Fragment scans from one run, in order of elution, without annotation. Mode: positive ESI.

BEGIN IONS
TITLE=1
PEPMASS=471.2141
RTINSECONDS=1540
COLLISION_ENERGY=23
64.0765 22
90.1079 21
377.2499 25
471.2138 100
END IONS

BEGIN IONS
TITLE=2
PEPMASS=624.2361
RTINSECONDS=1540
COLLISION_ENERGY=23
88.9784 79
96.0184 69
221.0848 83
295.1031 100
369.1225 77
467.9833 68
END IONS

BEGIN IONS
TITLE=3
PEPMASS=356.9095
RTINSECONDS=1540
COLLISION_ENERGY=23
60.0478 87
165.8144 100
181.7923 92
233.0572 94
END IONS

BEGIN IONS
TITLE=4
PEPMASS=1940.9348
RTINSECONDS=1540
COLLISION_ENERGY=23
174.9993 90
187.7610 83
228.9325 87
249.2959 95
350.1626 93
350.7619 85
428.7431 100
454.0015 86
623.6923 84
1933.1664 93
END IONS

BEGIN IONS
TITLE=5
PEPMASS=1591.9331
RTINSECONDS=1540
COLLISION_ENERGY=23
202.0656 100
203.0711 63
227.5494 65
236.1219 60
702.4559 78
733.4283 75
1455.8384 68
END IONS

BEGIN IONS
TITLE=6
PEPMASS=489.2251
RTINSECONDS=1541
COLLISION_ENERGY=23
82.0929 8
116.9129 10
117.0767 9
124.1397 7
137.1077 8
202.1499 9
342.8109 8
489.2258 100
END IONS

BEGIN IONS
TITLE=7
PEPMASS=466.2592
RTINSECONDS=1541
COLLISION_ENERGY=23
50.8948 82
69.0268 80
70.8763 72
150.8244 80
201.0805 87
265.0179 79
289.0930 100
348.9426 84
END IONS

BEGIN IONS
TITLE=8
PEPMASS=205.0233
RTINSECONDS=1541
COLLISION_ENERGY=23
71.0500 11
88.9782 13
205.0230 100
END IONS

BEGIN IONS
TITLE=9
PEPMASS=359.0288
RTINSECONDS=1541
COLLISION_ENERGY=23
62.0765 56
84.8881 54
99.9781 63
202.0656 100
357.2677 57
END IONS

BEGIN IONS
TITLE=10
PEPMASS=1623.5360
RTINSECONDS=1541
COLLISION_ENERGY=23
202.0888 100
321.7433 60
437.6326 50
450.3142 54
700.8828 55
817.1037 54
END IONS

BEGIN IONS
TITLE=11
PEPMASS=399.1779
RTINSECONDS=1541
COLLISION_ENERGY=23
54.0082 3
108.1460 3
189.1365 3
209.8276 3
216.2421 3
227.7763 3
323.4010 3
332.6774 3
399.1777 100
END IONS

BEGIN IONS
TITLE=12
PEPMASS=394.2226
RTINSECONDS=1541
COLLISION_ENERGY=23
58.0272 94
77.9396 100
209.1762 94
233.0723 97
361.9516 97
END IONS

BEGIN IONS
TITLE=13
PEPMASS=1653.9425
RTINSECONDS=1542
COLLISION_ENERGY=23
165.3554 94
204.4418 100
228.9342 86
291.1012 89
306.8376 86
350.5263 86
400.0415 93
753.7397 86
1085.7106 84
1223.8046 87
END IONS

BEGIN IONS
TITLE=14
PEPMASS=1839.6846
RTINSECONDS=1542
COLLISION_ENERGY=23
154.6653 81
169.3155 84
207.6950 80
213.5445 79
232.9098 89
689.9954 100
934.4833 80
1226.7181 90
END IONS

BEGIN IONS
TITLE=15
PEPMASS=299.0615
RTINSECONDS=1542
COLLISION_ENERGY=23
63.9337 67
93.0832 60
106.9945 73
208.7631 72
224.7925 68
253.9412 86
281.0532 87
299.0616 100
END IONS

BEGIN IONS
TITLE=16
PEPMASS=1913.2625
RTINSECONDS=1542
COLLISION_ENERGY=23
237.6804 85
277.1902 91
379.2554 100
410.8098 85
415.8553 88
429.6660 85
468.6427 93
1719.7008 94
1797.9417 100
1886.2684 90
END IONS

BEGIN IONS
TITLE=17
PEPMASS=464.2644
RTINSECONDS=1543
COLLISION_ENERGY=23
70.0198 53
96.0568 67
101.8858 56
114.0809 52
170.1274 53
200.0747 54
202.0657 100
348.8446 63
406.4737 70
432.4786 62
END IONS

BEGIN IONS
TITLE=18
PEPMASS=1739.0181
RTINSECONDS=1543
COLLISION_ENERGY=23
174.1207 76
190.4069 85
220.0568 100
280.0592 91
432.6575 89
609.7826 90
618.6629 79
956.2829 93
END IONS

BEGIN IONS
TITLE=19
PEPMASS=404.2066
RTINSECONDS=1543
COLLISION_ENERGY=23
74.8999 100
107.9511 98
111.9134 89
166.1447 97
END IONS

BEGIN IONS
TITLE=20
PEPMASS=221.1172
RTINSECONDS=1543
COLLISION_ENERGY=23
65.9500 6
80.1092 6
81.0033 6
88.9785 7
90.9765 37
107.9257 7
117.1084 6
180.8261 6
221.1172 100
END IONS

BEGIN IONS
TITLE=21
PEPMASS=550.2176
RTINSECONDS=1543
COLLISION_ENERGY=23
92.0675 94
130.1140 85
138.9717 100
188.1618 88
402.4408 94
END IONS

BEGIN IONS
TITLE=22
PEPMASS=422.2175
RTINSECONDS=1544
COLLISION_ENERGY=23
71.0752 81
82.0698 92
112.0765 90
164.1494 93
254.2919 87
268.0551 100
END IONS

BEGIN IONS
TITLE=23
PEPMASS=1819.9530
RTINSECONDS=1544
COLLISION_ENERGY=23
202.0888 100
223.6739 65
236.8542 66
498.2284 68
614.9482 67
623.9099 64
843.4023 76
1152.6163 66
1254.4641 65
1752.2736 64
END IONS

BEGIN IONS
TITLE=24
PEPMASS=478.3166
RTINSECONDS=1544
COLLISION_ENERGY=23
96.8657 91
218.8323 86
316.0900 98
334.2493 83
344.0683 100
END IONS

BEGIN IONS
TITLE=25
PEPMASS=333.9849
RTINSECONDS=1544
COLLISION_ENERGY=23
59.9169 95
204.0273 100
207.0676 82
320.6953 89
END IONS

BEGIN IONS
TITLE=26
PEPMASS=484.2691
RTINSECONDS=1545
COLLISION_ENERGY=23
51.9205 87
87.0114 88
106.1243 86
345.9701 100
END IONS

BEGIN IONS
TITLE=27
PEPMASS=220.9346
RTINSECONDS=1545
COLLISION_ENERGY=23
79.0197 18
90.9765 100
120.0001 21
148.0249 21
END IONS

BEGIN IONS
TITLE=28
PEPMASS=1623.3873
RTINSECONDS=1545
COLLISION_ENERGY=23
191.6673 82
200.3717 82
255.8239 90
300.1961 85
367.8297 86
396.6031 84
585.6596 83
682.0867 91
795.6185 100
1091.9600 97
END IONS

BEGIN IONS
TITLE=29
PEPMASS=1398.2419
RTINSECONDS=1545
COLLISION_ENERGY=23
186.7956 78
213.1153 100
274.7698 90
338.7783 80
372.3271 77
427.7776 77
454.8818 79
465.4529 80
951.5101 89
1357.2585 94
END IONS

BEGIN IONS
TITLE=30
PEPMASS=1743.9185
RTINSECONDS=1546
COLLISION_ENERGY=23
153.5005 54
202.0890 100
313.9424 60
454.2449 58
621.1934 50
1201.9258 56
END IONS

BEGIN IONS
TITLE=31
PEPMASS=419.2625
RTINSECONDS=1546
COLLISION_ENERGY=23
127.8729 77
200.0408 82
282.9048 100
286.3523 79
385.0669 74
END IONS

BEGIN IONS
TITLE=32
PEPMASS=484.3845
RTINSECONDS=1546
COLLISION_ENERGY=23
57.4644 100
59.2291 96
68.7091 90
87.6391 89
89.6620 86
127.1966 94
140.4141 88
253.5057 93
278.5929 85
310.8024 91
END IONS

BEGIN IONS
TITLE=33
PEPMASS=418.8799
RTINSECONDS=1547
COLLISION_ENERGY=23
67.5588 100
70.6244 81
214.8470 89
237.5790 78
300.9158 95
312.8323 83
395.6459 84
END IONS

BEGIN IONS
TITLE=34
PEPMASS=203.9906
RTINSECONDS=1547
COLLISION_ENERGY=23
92.0221 10
145.9108 9
203.9904 100
END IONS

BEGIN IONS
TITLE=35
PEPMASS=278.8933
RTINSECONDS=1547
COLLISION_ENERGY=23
69.0517 50
80.9480 87
88.9784 69
202.0655 100
END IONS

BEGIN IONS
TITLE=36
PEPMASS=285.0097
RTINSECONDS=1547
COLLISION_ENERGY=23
50.6670 95
59.2086 83
72.2689 83
72.3286 100
84.4471 78
93.5166 84
116.2913 96
122.3029 97
142.4478 84
157.0871 80
END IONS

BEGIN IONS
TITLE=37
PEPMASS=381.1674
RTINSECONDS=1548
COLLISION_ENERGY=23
54.9616 6
75.8905 6
91.8744 6
108.9758 6
155.0564 7
381.1672 100
END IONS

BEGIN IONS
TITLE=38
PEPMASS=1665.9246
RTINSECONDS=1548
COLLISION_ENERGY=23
158.8679 75
196.7738 83
204.4953 85
218.3684 84
303.3669 82
308.3664 80
963.2032 93
1512.8069 100
END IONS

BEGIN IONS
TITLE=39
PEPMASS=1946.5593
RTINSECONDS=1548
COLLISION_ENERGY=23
203.3593 75
207.6675 90
209.6962 79
215.7424 89
266.5633 81
377.4608 77
482.6129 80
819.9211 88
1113.7589 88
1643.7192 100
END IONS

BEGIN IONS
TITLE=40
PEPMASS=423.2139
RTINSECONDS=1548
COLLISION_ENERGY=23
72.9310 6
86.0087 6
108.0859 7
151.8200 7
202.0890 13
252.8690 7
327.2549 7
423.2144 100
END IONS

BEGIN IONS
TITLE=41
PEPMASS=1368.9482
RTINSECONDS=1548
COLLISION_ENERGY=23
285.7083 73
336.3814 89
404.9241 83
429.9510 100
539.4172 82
585.3899 95
729.2307 81
829.0089 80
1136.4188 87
END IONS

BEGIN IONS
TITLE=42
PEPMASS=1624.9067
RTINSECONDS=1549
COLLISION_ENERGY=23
352.6345 80
394.4771 85
476.0998 100
540.9539 85
644.0696 84
663.6404 83
688.6917 82
937.6161 86
1076.4666 84
1574.2145 84
END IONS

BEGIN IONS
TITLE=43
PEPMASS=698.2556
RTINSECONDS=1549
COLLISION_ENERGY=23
196.7920 37
239.0953 90
285.7025 32
295.1042 100
369.1213 92
369.4373 32
END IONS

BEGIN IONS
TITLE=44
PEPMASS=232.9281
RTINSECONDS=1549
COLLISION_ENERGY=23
57.0135 91
69.8936 100
88.9781 99
143.0919 89
160.1655 83
183.1604 98
187.8844 97
END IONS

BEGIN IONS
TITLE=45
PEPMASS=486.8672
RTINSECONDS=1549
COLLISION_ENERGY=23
51.9785 87
111.0232 80
120.9218 87
134.0699 86
139.1402 100
192.7823 75
END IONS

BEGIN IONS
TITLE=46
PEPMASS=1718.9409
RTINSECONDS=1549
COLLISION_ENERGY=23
188.1393 100
241.4925 76
339.0155 90
381.0086 96
670.5778 81
761.8388 81
1172.3843 88
1422.5979 93
END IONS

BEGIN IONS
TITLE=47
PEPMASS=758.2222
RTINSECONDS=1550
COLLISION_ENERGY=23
149.0449 13
221.0849 14
281.0511 35
299.0617 100
341.0190 15
355.0694 40
359.0287 34
415.0370 47
429.0882 74
503.1075 68
END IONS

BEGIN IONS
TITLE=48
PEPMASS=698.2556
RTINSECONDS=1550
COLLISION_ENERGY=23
99.8708 56
101.1349 55
105.9271 53
150.1416 58
158.9870 53
202.0891 100
331.1840 56
364.9473 53
430.6660 65
576.5186 59
END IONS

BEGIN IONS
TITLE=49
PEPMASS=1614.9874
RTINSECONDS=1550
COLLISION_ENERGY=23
153.8149 92
346.1670 100
491.8357 85
END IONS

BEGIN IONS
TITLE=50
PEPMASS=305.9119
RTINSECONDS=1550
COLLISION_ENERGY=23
62.5813 97
62.6620 90
109.5885 96
124.2036 94
125.3711 100
132.9964 100
209.4377 92
227.5830 96
END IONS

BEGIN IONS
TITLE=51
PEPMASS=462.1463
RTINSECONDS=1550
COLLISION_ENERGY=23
62.9827 85
75.0092 85
203.1623 100
225.8287 87
278.8698 94
360.3331 99
443.4464 83
END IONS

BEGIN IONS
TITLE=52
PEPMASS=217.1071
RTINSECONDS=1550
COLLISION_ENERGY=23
86.1132 23
155.0710 35
175.1563 25
217.1062 100
END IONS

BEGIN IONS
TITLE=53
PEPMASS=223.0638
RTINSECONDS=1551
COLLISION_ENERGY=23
94.0831 14
112.0883 17
112.9462 14
159.0184 14
197.8058 16
223.0639 100
END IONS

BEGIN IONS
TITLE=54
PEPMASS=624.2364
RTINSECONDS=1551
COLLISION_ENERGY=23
89.8821 76
165.8268 80
221.0847 100
239.0946 84
369.1245 84
470.9696 75
END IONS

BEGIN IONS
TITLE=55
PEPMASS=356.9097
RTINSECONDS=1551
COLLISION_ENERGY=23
56.9473 45
73.0468 69
169.8869 54
242.8452 45
287.0065 100
END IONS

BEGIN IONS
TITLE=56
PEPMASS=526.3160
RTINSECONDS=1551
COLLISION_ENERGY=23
115.0319 85
133.9850 79
134.0930 85
324.1099 89
327.2020 100
404.3183 88
410.9771 99
END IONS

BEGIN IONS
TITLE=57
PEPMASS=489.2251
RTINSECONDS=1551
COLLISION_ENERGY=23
75.1006 8
150.0170 7
197.0853 9
213.9876 8
418.9940 9
472.9267 9
489.2248 100
END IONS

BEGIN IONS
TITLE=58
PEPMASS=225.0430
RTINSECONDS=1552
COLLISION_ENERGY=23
63.9569 23
146.9968 23
172.1923 23
225.0429 100
END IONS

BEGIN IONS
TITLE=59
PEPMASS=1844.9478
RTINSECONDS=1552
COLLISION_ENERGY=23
204.2102 85
214.4725 85
297.2734 81
324.2226 81
333.4247 88
497.2960 86
526.0313 84
664.2169 100
END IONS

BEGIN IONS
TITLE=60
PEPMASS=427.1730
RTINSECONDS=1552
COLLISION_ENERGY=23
68.8873 17
75.0533 18
110.9101 19
318.7896 17
346.3066 21
427.1731 100
END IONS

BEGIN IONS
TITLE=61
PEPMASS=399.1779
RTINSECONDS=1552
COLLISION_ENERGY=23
71.0575 3
78.0131 2
201.8014 3
307.2548 3
336.9843 3
378.8947 3
399.1776 100
END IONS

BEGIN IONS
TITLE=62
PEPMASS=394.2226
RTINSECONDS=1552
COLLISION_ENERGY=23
52.9207 88
70.9376 93
83.1085 100
95.0093 86
302.2716 82
317.7043 86
345.2021 91
END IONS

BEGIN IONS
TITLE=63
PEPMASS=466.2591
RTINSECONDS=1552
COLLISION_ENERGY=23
71.9882 84
115.0898 81
121.1143 91
163.8569 85
176.0781 81
223.8206 83
376.7602 100
END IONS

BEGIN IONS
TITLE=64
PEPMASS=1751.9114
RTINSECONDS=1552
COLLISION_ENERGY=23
267.0600 80
289.0831 84
289.1430 74
428.0701 79
603.2272 91
658.1227 100
1505.9196 86
END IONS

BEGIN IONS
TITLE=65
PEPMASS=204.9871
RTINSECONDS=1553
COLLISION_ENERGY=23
78.0164 10
79.0232 8
88.9783 9
89.8860 8
99.0991 9
204.9869 100
END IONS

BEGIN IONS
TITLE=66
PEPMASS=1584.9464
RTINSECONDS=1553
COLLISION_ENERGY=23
187.8845 78
475.7921 78
712.7397 78
871.3514 77
996.2294 84
1011.9691 100
END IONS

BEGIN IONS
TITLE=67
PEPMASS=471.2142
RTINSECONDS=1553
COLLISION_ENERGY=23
67.0019 20
88.9943 17
119.8750 18
127.0977 20
162.8705 19
168.0694 21
471.2141 100
END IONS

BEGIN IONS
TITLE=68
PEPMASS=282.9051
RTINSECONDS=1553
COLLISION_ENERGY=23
61.9300 92
128.9815 97
186.1150 100
END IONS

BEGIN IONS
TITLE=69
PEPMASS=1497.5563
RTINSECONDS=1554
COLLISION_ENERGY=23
176.9216 71
320.0573 80
533.4423 87
540.5108 76
848.4732 100
999.3899 80
END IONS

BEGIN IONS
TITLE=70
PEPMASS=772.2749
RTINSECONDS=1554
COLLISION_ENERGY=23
83.9249 50
124.0507 50
129.8988 64
239.0954 100
338.8403 53
343.6669 50
356.8072 54
520.8880 55
END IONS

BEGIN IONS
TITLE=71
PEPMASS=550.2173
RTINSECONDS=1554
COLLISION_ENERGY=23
100.8709 97
158.1778 87
362.2502 96
368.6870 100
END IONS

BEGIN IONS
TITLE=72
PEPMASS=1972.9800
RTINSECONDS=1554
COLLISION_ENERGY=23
202.0888 100
230.5900 58
433.6278 49
738.6144 60
END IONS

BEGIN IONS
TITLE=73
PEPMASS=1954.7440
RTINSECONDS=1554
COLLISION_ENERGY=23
179.8198 100
213.2780 85
304.0114 86
876.6528 91
879.2281 93
END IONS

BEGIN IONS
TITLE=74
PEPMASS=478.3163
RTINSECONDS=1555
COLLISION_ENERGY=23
56.8992 81
82.8799 95
183.9284 81
371.6635 88
377.0408 100
END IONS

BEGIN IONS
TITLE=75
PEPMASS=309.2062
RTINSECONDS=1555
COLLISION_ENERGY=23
75.9709 100
116.0806 93
124.0059 90
126.9817 93
END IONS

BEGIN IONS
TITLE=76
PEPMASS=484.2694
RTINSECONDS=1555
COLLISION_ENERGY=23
65.0651 34
66.0386 34
119.9042 37
138.9198 35
202.0657 72
229.9081 43
256.9269 34
484.2751 100
END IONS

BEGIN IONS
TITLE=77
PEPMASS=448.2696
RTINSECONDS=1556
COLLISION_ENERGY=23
153.0036 100
284.2537 99
369.1009 86
442.4673 95
END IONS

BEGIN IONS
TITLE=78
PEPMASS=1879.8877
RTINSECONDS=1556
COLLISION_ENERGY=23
342.5176 100
371.4320 95
END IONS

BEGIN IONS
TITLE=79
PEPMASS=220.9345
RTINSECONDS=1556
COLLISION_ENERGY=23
75.0756 21
90.9767 100
109.0046 22
112.1178 20
END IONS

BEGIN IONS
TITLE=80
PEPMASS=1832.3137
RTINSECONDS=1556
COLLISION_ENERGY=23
202.0888 82
345.2255 64
423.7586 69
1161.6377 67
1277.9192 70
1571.0302 100
END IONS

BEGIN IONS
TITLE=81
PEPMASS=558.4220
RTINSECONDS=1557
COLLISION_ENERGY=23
107.9019 83
205.7980 83
219.2291 88
314.9850 100
316.7899 86
END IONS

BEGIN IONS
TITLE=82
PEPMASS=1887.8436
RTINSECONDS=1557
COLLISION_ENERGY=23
163.0480 76
201.1572 83
245.6039 86
265.1546 80
272.2396 87
300.8731 93
663.1679 88
833.7150 90
904.5761 97
1223.7969 100
END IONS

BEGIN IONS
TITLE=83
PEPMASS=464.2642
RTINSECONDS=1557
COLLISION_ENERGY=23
81.9708 80
129.9428 95
130.0874 94
142.1665 82
262.8015 85
279.1368 100
334.1722 85
END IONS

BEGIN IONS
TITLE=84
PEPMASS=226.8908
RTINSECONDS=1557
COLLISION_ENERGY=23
54.5306 79
72.3021 71
115.2820 70
129.4193 74
137.0503 72
226.8907 100
END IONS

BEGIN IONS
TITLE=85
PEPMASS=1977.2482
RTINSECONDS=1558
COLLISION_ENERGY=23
178.7729 75
183.8686 66
202.6664 69
458.7652 78
463.3114 80
525.6260 78
830.6748 85
1918.3936 100
END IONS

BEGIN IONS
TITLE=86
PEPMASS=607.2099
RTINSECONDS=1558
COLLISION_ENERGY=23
70.9983 48
75.0241 47
104.9114 53
202.0596 60
202.0890 100
274.1228 60
321.8698 47
424.7153 57
468.6517 50
END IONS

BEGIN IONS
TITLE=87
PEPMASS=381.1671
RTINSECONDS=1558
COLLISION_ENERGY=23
55.7751 6
66.4655 6
113.8498 7
166.4787 6
173.5423 6
212.7261 6
240.4343 6
269.5501 7
350.3501 7
381.1677 100
END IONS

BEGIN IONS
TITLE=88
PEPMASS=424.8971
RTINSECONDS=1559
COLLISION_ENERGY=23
53.9324 89
114.1219 87
162.1044 92
181.2135 88
192.7727 84
193.9940 100
201.0707 88
305.7044 89
307.9868 96
332.3531 87
END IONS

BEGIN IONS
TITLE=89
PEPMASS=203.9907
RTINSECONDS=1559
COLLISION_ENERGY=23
46.5498 12
52.7002 12
52.8146 13
64.6653 12
90.6378 12
110.4941 14
129.3888 13
134.5831 13
175.6837 12
203.9907 100
END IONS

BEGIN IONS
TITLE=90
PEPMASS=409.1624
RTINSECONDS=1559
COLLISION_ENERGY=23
81.6941 35
84.6875 36
129.8531 31
132.5469 35
249.5489 32
409.1624 100
END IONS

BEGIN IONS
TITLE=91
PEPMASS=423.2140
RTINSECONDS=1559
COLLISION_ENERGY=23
66.0422 9
72.0656 10
147.1030 8
160.8411 9
173.0651 8
326.8222 9
330.8454 9
363.0045 8
383.0162 8
423.2144 100
END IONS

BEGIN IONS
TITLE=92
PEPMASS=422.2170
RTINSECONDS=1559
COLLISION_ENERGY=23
61.0513 82
81.9404 100
87.0612 81
173.0568 86
269.2639 84
325.9980 97
END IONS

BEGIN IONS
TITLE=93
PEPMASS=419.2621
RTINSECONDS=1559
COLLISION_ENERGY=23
58.0426 90
78.8761 87
244.7884 94
285.2755 89
342.8563 90
364.9565 100
END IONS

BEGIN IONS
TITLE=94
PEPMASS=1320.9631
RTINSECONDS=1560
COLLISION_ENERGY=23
137.8868 56
162.9795 60
202.0889 100
250.0164 47
311.7628 59
616.1035 54
931.5416 62
END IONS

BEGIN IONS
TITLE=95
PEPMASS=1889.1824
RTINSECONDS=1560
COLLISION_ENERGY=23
153.9457 84
172.3375 85
278.1608 97
307.8524 100
359.3043 93
404.7100 92
424.8286 84
END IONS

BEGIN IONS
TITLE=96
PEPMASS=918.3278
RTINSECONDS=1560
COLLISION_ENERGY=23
107.9666 76
113.0853 78
238.8570 79
252.8229 76
264.1498 74
305.6663 74
454.4500 86
546.4426 80
716.1666 78
838.8985 100
END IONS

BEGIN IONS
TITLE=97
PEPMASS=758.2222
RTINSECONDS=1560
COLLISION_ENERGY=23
221.0848 11
239.0952 17
281.0512 27
299.0617 100
341.0184 10
355.0700 37
359.0286 29
415.0373 34
429.0890 48
503.1078 45
END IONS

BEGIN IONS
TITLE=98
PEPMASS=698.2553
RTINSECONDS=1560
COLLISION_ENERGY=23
88.9781 59
107.9669 45
154.8110 45
186.9883 47
225.0423 43
239.0947 92
295.1029 100
369.1210 61
486.8661 57
687.9022 49
END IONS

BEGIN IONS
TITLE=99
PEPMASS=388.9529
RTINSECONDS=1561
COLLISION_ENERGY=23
61.9277 98
66.8941 99
235.0305 93
268.8963 91
341.9944 95
373.4367 100
END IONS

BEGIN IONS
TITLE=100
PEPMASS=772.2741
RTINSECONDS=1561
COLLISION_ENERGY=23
120.4579 88
124.5928 82
169.6653 85
200.8688 82
218.9565 82
279.4160 88
373.2464 100
END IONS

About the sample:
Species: Homo sapiens
Acquired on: Thermo Orbitrap Exploris 240
Preparation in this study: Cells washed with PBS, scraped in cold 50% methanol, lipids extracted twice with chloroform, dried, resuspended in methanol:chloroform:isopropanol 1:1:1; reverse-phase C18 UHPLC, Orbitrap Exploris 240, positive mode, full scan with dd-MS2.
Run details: treatment: HCMV infection (TB40/E-GFP); material: cultured fibroblast cells; time: 72 hours post infection; strain: HFF-hTERT fibroblasts
Title: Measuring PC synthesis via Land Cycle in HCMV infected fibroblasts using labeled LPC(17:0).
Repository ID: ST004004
